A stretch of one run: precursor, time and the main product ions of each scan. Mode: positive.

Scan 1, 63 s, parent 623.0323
{pico 289.9448 intens. 65 | pico 331.9536 intens. 101 | pico 351.9601 intens. 89 | pico 393.9700 intens. 204 | pico 413.9794 intens. 162 | pico 415.9720 intens. 138 | pico 455.9878 intens. 157 | pico 457.9852 intens. 56 | pico 475.9936 intens. 222 | pico 477.9892 intens. 391 | pico 540.0071 intens. 1000 | pico 541.0099 intens. 150 | pico 558.0182 intens. 348 | pico 623.0323 intens. 919}

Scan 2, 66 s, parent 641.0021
{pico 293.0507 intens. 167 | pico 334.9645 intens. 111 | pico 343.0190 intens. 131 | pico 518.0055 intens. 123 | pico 522.4235 intens. 141 | pico 539.9891 intens. 116 | pico 540.0325 intens. 146 | pico 582.0090 intens. 121 | pico 586.8021 intens. 118 | pico 602.0285 intens. 1000 | pico 623.9615 intens. 154 | pico 640.9941 intens. 314}

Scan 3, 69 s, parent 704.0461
{pico 181.1022 intens. 75 | pico 229.0696 intens. 73 | pico 265.1372 intens. 64 | pico 294.8873 intens. 63 | pico 351.1912 intens. 71 | pico 503.8756 intens. 75 | pico 540.0067 intens. 77 | pico 550.8974 intens. 75 | pico 568.1652 intens. 72 | pico 602.0208 intens. 252 | pico 644.0067 intens. 1000 | pico 645.0114 intens. 123 | pico 657.9694 intens. 78 | pico 685.9676 intens. 69}

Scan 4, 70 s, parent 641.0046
{pico 122.0556 intens. 114 | pico 176.0634 intens. 114 | pico 244.0521 intens. 120 | pico 313.9352 intens. 102 | pico 370.0316 intens. 130 | pico 459.1032 intens. 108 | pico 483.5449 intens. 104 | pico 504.8033 intens. 136 | pico 517.9827 intens. 106 | pico 540.0154 intens. 108 | pico 562.0231 intens. 138 | pico 582.0216 intens. 146 | pico 602.0241 intens. 1000 | pico 622.0082 intens. 207}

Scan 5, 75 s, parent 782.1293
{pico 144.0801 intens. 1000 | pico 145.0845 intens. 159 | pico 161.1095 intens. 84 | pico 622.0310 intens. 140 | pico 644.0096 intens. 100}

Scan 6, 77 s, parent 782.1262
{pico 138.0303 intens. 47 | pico 143.0766 intens. 63 | pico 144.0798 intens. 1000 | pico 145.0822 intens. 167 | pico 163.0414 intens. 55 | pico 195.0329 intens. 48 | pico 244.0155 intens. 63 | pico 257.0315 intens. 52 | pico 318.9470 intens. 49 | pico 540.0123 intens. 64 | pico 602.0205 intens. 56 | pico 622.0252 intens. 392 | pico 644.0122 intens. 152 | pico 645.0093 intens. 63}

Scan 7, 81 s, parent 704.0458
{pico 188.0055 intens. 79 | pico 282.9220 intens. 64 | pico 283.1083 intens. 71 | pico 314.8151 intens. 61 | pico 372.9812 intens. 74 | pico 406.7857 intens. 60 | pico 416.9788 intens. 62 | pico 431.1080 intens. 71 | pico 557.0160 intens. 64 | pico 602.0152 intens. 257 | pico 644.0161 intens. 1000 | pico 645.0157 intens. 84 | pico 646.0266 intens. 103 | pico 657.9764 intens. 105}

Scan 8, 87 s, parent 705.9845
{pico 270.8986 intens. 74 | pico 327.0826 intens. 70 | pico 371.9662 intens. 57 | pico 429.0977 intens. 70 | pico 455.3094 intens. 51 | pico 463.8259 intens. 50 | pico 477.9818 intens. 58 | pico 582.0742 intens. 67 | pico 602.0285 intens. 267 | pico 603.0256 intens. 84 | pico 622.0201 intens. 177 | pico 644.0073 intens. 1000 | pico 645.0093 intens. 229 | pico 705.9781 intens. 305}

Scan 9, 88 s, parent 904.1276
{pico 221.0739 intens. 50 | pico 282.1237 intens. 73 | pico 283.0597 intens. 76 | pico 283.1128 intens. 336 | pico 284.0982 intens. 61 | pico 284.9182 intens. 53 | pico 355.0763 intens. 98 | pico 360.7718 intens. 52 | pico 375.0377 intens. 78 | pico 460.0836 intens. 53 | pico 602.0729 intens. 56 | pico 644.0261 intens. 1000 | pico 645.0379 intens. 103 | pico 770.6912 intens. 60}

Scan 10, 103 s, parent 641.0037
{pico 221.0443 intens. 142 | pico 288.0533 intens. 110 | pico 326.9682 intens. 108 | pico 347.0957 intens. 116 | pico 364.1092 intens. 120 | pico 417.3337 intens. 106 | pico 520.0160 intens. 106 | pico 540.0123 intens. 130 | pico 582.0076 intens. 293 | pico 602.0179 intens. 1000 | pico 604.0081 intens. 110 | pico 617.9563 intens. 144 | pico 622.0340 intens. 118 | pico 641.0115 intens. 307}

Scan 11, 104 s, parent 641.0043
{pico 260.8589 intens. 90 | pico 298.8685 intens. 114 | pico 334.9904 intens. 122 | pico 376.9695 intens. 118 | pico 421.0165 intens. 96 | pico 423.9615 intens. 139 | pico 447.1334 intens. 110 | pico 470.8618 intens. 94 | pico 535.1995 intens. 122 | pico 582.0333 intens. 98 | pico 602.0182 intens. 1000 | pico 603.0028 intens. 132 | pico 603.0433 intens. 132}

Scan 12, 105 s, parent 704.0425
{pico 246.0755 intens. 38 | pico 358.8023 intens. 61 | pico 451.0244 intens. 57 | pico 479.0670 intens. 40 | pico 482.8266 intens. 51 | pico 514.8934 intens. 51 | pico 597.9523 intens. 45 | pico 602.0245 intens. 201 | pico 622.0168 intens. 54 | pico 624.9366 intens. 41 | pico 644.0105 intens. 1000 | pico 645.0140 intens. 102 | pico 659.9766 intens. 68}

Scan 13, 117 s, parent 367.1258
{pico 163.0279 intens. 106 | pico 181.0393 intens. 363 | pico 189.0405 intens. 146 | pico 190.0453 intens. 138 | pico 207.0546 intens. 625 | pico 207.1848 intens. 109 | pico 233.0671 intens. 363 | pico 234.0666 intens. 164 | pico 251.0788 intens. 1000 | pico 252.0775 intens. 110 | pico 277.0995 intens. 977 | pico 278.0994 intens. 128 | pico 279.0945 intens. 118 | pico 321.1228 intens. 858}

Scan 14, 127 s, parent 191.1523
{pico 122.0611 intens. 500 | pico 123.0115 intens. 500 | pico 133.0479 intens. 1000 | pico 134.0783 intens. 452 | pico 149.9375 intens. 389 | pico 151.1132 intens. 437 | pico 163.0472 intens. 397 | pico 169.0201 intens. 381 | pico 174.1448 intens. 468}

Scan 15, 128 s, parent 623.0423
{pico 289.9385 intens. 69 | pico 291.9341 intens. 68 | pico 331.9465 intens. 100 | pico 351.9558 intens. 90 | pico 393.9621 intens. 224 | pico 413.9707 intens. 113 | pico 415.9652 intens. 155 | pico 455.9785 intens. 254 | pico 457.9763 intens. 76 | pico 475.9859 intens. 218 | pico 477.9810 intens. 410 | pico 539.9952 intens. 1000 | pico 540.9964 intens. 125 | pico 558.0058 intens. 327}

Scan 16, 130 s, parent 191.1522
{pico 123.0936 intens. 46 | pico 135.0522 intens. 63 | pico 139.9855 intens. 46 | pico 149.1090 intens. 52 | pico 150.1173 intens. 65 | pico 163.1140 intens. 102 | pico 175.0867 intens. 82 | pico 178.1307 intens. 66 | pico 179.9724 intens. 60 | pico 191.1543 intens. 1000}

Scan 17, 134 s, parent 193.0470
{pico 94.9005 intens. 44 | pico 99.1020 intens. 80 | pico 107.0489 intens. 101 | pico 111.0422 intens. 141 | pico 135.0430 intens. 79 | pico 139.9751 intens. 48 | pico 145.0738 intens. 151 | pico 149.0678 intens. 59 | pico 149.1106 intens. 116 | pico 164.0299 intens. 92 | pico 172.0241 intens. 45 | pico 175.0402 intens. 47 | pico 182.0781 intens. 45 | pico 191.1529 intens. 1000}

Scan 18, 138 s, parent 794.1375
{pico 128.0486 intens. 31 | pico 144.0781 intens. 1000 | pico 145.0837 intens. 58 | pico 172.0580 intens. 30 | pico 173.1027 intens. 367 | pico 174.1106 intens. 73 | pico 175.0683 intens. 31 | pico 622.0272 intens. 189 | pico 623.0391 intens. 64 | pico 644.0161 intens. 31 | pico 727.9701 intens. 30}

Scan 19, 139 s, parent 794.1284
{pico 144.0806 intens. 1000 | pico 145.0804 intens. 99 | pico 173.0715 intens. 47 | pico 173.1051 intens. 357 | pico 174.1061 intens. 70 | pico 176.0697 intens. 50 | pico 177.0189 intens. 45 | pico 245.9381 intens. 43 | pico 526.8923 intens. 48 | pico 622.0259 intens. 378 | pico 623.0105 intens. 56 | pico 626.0547 intens. 43 | pico 643.9982 intens. 77 | pico 729.9333 intens. 74}

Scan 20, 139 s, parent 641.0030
{pico 232.8759 intens. 153 | pico 268.0475 intens. 121 | pico 303.9567 intens. 136 | pico 313.2043 intens. 153 | pico 359.0226 intens. 160 | pico 449.0287 intens. 121 | pico 472.1059 intens. 121 | pico 496.9275 intens. 131 | pico 557.5114 intens. 134 | pico 562.0001 intens. 172 | pico 582.0019 intens. 129 | pico 602.0278 intens. 1000 | pico 602.0836 intens. 136 | pico 603.0359 intens. 138}

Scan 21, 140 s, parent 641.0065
{pico 237.1260 intens. 156 | pico 266.0850 intens. 102 | pico 318.9400 intens. 104 | pico 334.9809 intens. 92 | pico 345.0622 intens. 116 | pico 386.8355 intens. 98 | pico 412.9558 intens. 86 | pico 429.2430 intens. 124 | pico 456.0188 intens. 134 | pico 479.9931 intens. 92 | pico 508.9294 intens. 102 | pico 538.0055 intens. 104 | pico 602.0216 intens. 1000 | pico 641.0096 intens. 160}

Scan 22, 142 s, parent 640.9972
{pico 169.9546 intens. 228 | pico 187.0263 intens. 254 | pico 203.0424 intens. 295 | pico 254.8436 intens. 393 | pico 268.0055 intens. 245 | pico 404.9832 intens. 250 | pico 461.0648 intens. 219 | pico 472.9810 intens. 205 | pico 518.0025 intens. 339 | pico 539.9934 intens. 254 | pico 540.0584 intens. 295 | pico 602.0318 intens. 1000 | pico 603.0369 intens. 366 | pico 604.0392 intens. 219}

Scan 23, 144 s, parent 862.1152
{pico 100.9477 intens. 76 | pico 179.0823 intens. 95 | pico 239.0969 intens. 77 | pico 241.0961 intens. 262 | pico 242.0976 intens. 116 | pico 246.0262 intens. 72 | pico 259.1107 intens. 71 | pico 286.9591 intens. 78 | pico 311.1410 intens. 92 | pico 463.0362 intens. 90 | pico 643.8662 intens. 87 | pico 643.9465 intens. 81 | pico 644.0145 intens. 1000 | pico 645.0291 intens. 107}

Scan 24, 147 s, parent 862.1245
{pico 230.0060 intens. 56 | pico 237.1293 intens. 63 | pico 240.0956 intens. 66 | pico 241.0912 intens. 726 | pico 241.1472 intens. 82 | pico 242.0933 intens. 173 | pico 243.0161 intens. 49 | pico 315.8411 intens. 52 | pico 413.2901 intens. 47 | pico 500.7744 intens. 48 | pico 644.0059 intens. 1000 | pico 645.0098 intens. 158 | pico 713.9688 intens. 48 | pico 724.2189 intens. 55}

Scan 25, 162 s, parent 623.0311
{pico 289.9456 intens. 74 | pico 331.9568 intens. 126 | pico 351.9630 intens. 100 | pico 393.9728 intens. 222 | pico 413.9788 intens. 166 | pico 415.9777 intens. 155 | pico 455.9925 intens. 173 | pico 457.9869 intens. 66 | pico 475.9972 intens. 230 | pico 477.9932 intens. 380 | pico 540.0103 intens. 983 | pico 541.0111 intens. 104 | pico 558.0220 intens. 338 | pico 623.0392 intens. 1000}

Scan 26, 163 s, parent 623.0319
{pico 289.9437 intens. 77 | pico 331.9521 intens. 120 | pico 351.9635 intens. 83 | pico 393.9711 intens. 220 | pico 413.9772 intens. 125 | pico 415.9730 intens. 162 | pico 455.9874 intens. 189 | pico 457.9833 intens. 76 | pico 475.9949 intens. 223 | pico 477.9883 intens. 379 | pico 540.0059 intens. 986 | pico 541.0092 intens. 124 | pico 558.0158 intens. 318 | pico 623.0349 intens. 1000}

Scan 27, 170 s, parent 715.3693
{pico 295.0970 intens. 85 | pico 303.1213 intens. 49 | pico 313.1072 intens. 282 | pico 314.1101 intens. 49 | pico 331.1170 intens. 1000 | pico 332.1197 intens. 124 | pico 354.1319 intens. 33 | pico 505.2326 intens. 45 | pico 523.2428 intens. 34}

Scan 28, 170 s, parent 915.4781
{pico 321.0877 intens. 396 | pico 322.0916 intens. 47 | pico 323.0847 intens. 99 | pico 339.0993 intens. 201 | pico 341.0928 intens. 50 | pico 477.2379 intens. 126 | pico 495.2051 intens. 87 | pico 495.2471 intens. 178 | pico 513.2141 intens. 1000 | pico 514.2175 intens. 255 | pico 515.2120 intens. 330 | pico 516.2145 intens. 52 | pico 531.2249 intens. 73 | pico 536.2318 intens. 48}

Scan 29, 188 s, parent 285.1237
{pico 144.0827 intens. 57 | pico 167.0618 intens. 69 | pico 185.0729 intens. 439 | pico 186.0746 intens. 75 | pico 188.9628 intens. 48 | pico 211.0843 intens. 286 | pico 212.0911 intens. 129 | pico 213.0648 intens. 135 | pico 223.0873 intens. 1000 | pico 224.0896 intens. 169 | pico 249.1009 intens. 169 | pico 250.1027 intens. 68 | pico 267.1143 intens. 780 | pico 268.1200 intens. 165}

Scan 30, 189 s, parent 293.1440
{pico 133.0835 intens. 212 | pico 144.0807 intens. 167 | pico 163.0235 intens. 159 | pico 196.0804 intens. 174 | pico 207.0525 intens. 439 | pico 208.0560 intens. 167 | pico 218.1020 intens. 167 | pico 227.1071 intens. 170 | pico 229.0364 intens. 227 | pico 233.0686 intens. 267 | pico 251.0764 intens. 523 | pico 271.1314 intens. 193 | pico 277.0973 intens. 509 | pico 293.1442 intens. 1000}

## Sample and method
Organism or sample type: Actinomycetes
Dataset: T ISH SEVEN STRAIN MODELLING
